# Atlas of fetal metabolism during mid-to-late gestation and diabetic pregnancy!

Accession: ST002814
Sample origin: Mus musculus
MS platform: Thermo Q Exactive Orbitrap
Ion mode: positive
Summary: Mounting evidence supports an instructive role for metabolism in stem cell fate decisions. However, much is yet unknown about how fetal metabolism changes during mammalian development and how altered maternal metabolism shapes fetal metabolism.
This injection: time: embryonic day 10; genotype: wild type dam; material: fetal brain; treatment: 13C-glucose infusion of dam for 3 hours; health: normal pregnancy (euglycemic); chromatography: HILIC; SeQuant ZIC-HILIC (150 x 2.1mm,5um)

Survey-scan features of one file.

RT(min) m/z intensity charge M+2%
10.82 197.153 9.1e3 - -
10.82 188.091 8.9e3 - -
10.87 212.090 2.4e5 - -
10.87 236.997 7.8e4 1 -
10.87 212.114 3.9e4 - -
10.87 278.011 3.1e4 - -
10.87 257.168 1.6e4 - -
10.87 334.974 1.2e4 - -
10.87 429.024 1.1e4 - -
10.87 216.122 1.0e4 - -
10.87 153.091 9.3e3 - -
10.87 93.065 9.1e3 - -
10.87 229.199 7.7e3 - -
10.87 274.273 7.6e3 - -
10.92 410.956 1.1e4 - -
10.92 200.128 1.1e4 - -
10.92 189.148 1.1e4 - -
10.92 103.087 8.5e3 - -
10.92 115.074 8.0e3 - -
10.92 220.117 7.6e3 - -
10.98 483.990 3.0e5 1 6
10.98 382.199 2.8e4 - -
10.98 505.973 2.6e4 - -
10.98 243.137 2.5e4 - -
10.98 316.161 2.3e4 - -
10.98 603.935 1.9e4 - -
10.98 190.156 1.8e4 - -
10.98 252.971 1.3e4 - -
10.98 180.086 1.2e4 - -
10.98 144.138 1.0e4 - -
10.98 156.097 8.2e3 - -
11.04 505.957 6.4e4 - -
11.04 212.011 5.8e4 - -
11.04 175.144 5.2e4 - -
11.04 546.985 3.6e4 1 -
11.04 522.986 2.9e4 - -
11.04 118.076 1.3e4 - -
11.04 189.150 1.3e4 - -
11.04 201.159 8.9e3 - -
11.04 184.133 8.1e3 - -
11.09 328.074 1.1e5 - -
11.09 402.225 5.8e4 1 -
11.09 306.074 5.7e4 - -
11.09 438.181 5.1e4 - -
11.09 133.113 4.1e4 - -
11.09 212.124 3.7e4 - -
11.09 263.086 2.9e4 - -
11.09 213.120 2.8e4 - -
11.09 372.034 2.6e4 - -
11.09 539.161 2.4e4 - -
11.09 617.063 1.3e4 - -
11.09 173.136 1.0e4 - -
11.09 180.101 9.1e3 - -
11.09 150.076 8.4e3 - -
11.15 133.055 9.7e4 - -
11.15 133.079 9.4e4 1 -
11.15 133.102 7.7e4 - -
11.15 133.091 6.9e4 - -
11.15 298.186 2.9e4 - -
11.15 464.079 2.8e4 - -
11.15 133.087 2.7e4 - -
11.15 116.037 2.2e4 - -
11.15 116.075 2.1e4 - -
11.15 616.079 2.0e4 - -
11.15 133.107 1.8e4 - -
11.15 158.096 1.3e4 - -
11.15 347.092 1.2e4 - -
11.15 99.055 8.9e3 - -
11.15 415.209 7.5e3 - -
11.21 155.079 2.5e5 1 -
11.21 265.186 7.9e4 - -
11.21 70.066 4.3e4 - -
11.21 177.086 3.8e4 - -
11.21 163.107 3.2e4 - -
11.21 385.144 1.9e4 - -
11.21 171.052 1.8e4 - -
11.21 714.890 1.6e4 - -
11.21 373.013 1.6e4 - -
11.21 253.096 1.6e4 - -
11.21 253.042 1.4e4 - -
11.21 326.173 1.3e4 - -
11.21 145.097 1.1e4 - -
11.21 294.069 1.1e4 - -
11.21 347.105 9.6e3 - -
11.21 297.019 9.1e3 - -
11.26 133.080 8.6e4 - -
11.26 177.060 5.6e4 - -
11.26 424.100 4.9e4 - -
11.26 714.809 3.2e4 - -
11.26 714.725 3.1e4 - -
11.26 133.090 2.8e4 - -
11.26 275.037 2.7e4 - -
11.26 469.121 2.4e4 - -
11.26 253.055 2.2e4 - -
11.26 116.057 2.0e4 - -
11.26 214.646 1.1e4 - -
11.26 252.062 9.6e3 - -
11.26 446.082 9.5e3 - -
11.26 237.119 9.3e3 - -
11.32 133.057 6.0e4 - -
11.32 466.111 4.9e4 1 -
11.32 196.093 2.2e4 - -
11.32 659.823 1.6e4 - -
11.32 240.170 1.1e4 - -
11.32 217.053 9.0e3 - -
11.32 235.051 8.9e3 - -
11.32 122.060 8.7e3 - -
11.38 133.076 2.3e4 - -
11.38 235.164 2.0e4 - -
11.38 240.924 1.9e4 - -
11.38 195.059 1.8e4 - -
11.38 404.285 1.4e4 - -
11.38 659.745 1.4e4 - -
11.38 242.157 7.6e3 - -
11.38 392.286 7.6e3 - -
11.38 447.345 7.4e3 - -
11.43 100.112 9.2e4 - -
11.43 212.131 4.2e4 - -
11.43 714.641 2.6e4 - -
11.43 124.041 1.4e4 - -
11.43 205.004 9.7e3 - -
11.43 198.943 7.8e3 - -
11.43 225.122 6.9e3 - -
11.43 122.096 6.7e3 - -
11.43 133.060 6.6e3 - -
11.49 369.248 1.2e5 1 -
11.49 203.006 5.2e4 - -
11.49 262.906 1.8e4 - -
11.49 118.090 6.7e3 - -
11.55 341.002 2.9e4 - -
11.55 212.114 2.8e4 - -
11.55 358.028 2.3e4 - -
11.55 714.557 2.1e4 - -
11.55 202.646 1.7e4 - -
11.55 362.983 1.2e4 - -
11.55 193.001 8.6e3 - -
11.55 300.890 8.4e3 - -
11.55 349.116 7.9e3 - -
11.55 188.091 7.7e3 - -
11.55 338.340 7.2e3 - -
11.61 357.248 1.2e5 1 -
11.61 598.066 1.0e5 1 16
11.61 603.021 3.1e4 - -
11.61 405.008 2.1e4 - -
11.61 190.131 1.6e4 - -
11.61 161.134 1.4e4 - -
11.61 422.034 1.2e4 - -
11.61 604.085 1.1e4 - -
11.61 108.081 7.0e3 - -
11.67 142.948 1.1e5 - -
11.67 179.128 8.9e4 - -
11.67 185.128 5.3e4 - -
11.67 174.160 1.9e4 - -
11.67 218.149 1.8e4 - -
11.67 164.128 1.1e4 - -
11.67 714.473 8.3e3 - -
11.67 123.084 6.7e3 - -
11.67 232.190 6.3e3 - -
11.67 82.014 6.3e3 - -
11.67 220.132 6.2e3 - -
11.72 523.996 2.5e5 1 11
11.72 183.110 1.0e5 - -
11.72 212.013 7.4e4 - -
11.72 563.975 6.0e4 1 16
11.72 243.157 5.0e4 - -
11.72 562.992 4.1e4 - -
11.72 162.125 3.7e4 - -
11.72 144.101 3.6e4 - -
11.72 586.992 3.5e4 1 -
11.72 281.086 3.4e4 - -
11.72 205.092 3.4e4 - -
11.72 545.979 3.1e4 - -
11.72 581.002 2.7e4 - -
11.72 212.135 2.6e4 - -
11.72 545.963 2.4e4 1 -
11.72 643.940 2.0e4 - -
11.72 585.958 1.7e4 - -
11.72 527.006 1.6e4 - -
11.72 205.118 1.5e4 - -
11.72 256.058 1.5e4 - -
11.72 303.068 1.4e4 - -
11.72 665.924 1.3e4 - -
11.72 200.164 1.2e4 - -
11.72 300.982 1.2e4 - -
11.72 221.017 1.2e4 - -
11.72 223.090 1.2e4 - -
11.72 219.982 1.0e4 - -
11.72 191.127 9.5e3 - -
11.72 189.123 9.3e3 - -
11.72 164.136 9.3e3 - -
11.72 270.180 8.9e3 - -
11.72 156.990 8.5e3 - -
11.72 330.201 8.4e3 - -
11.72 354.284 7.7e3 - -
11.72 118.051 7.4e3 - -
11.72 297.960 7.3e3 - -
11.72 92.071 7.3e3 - -
11.78 188.139 2.3e4 - -
11.78 201.972 2.2e4 - -
11.78 242.998 2.0e4 - -
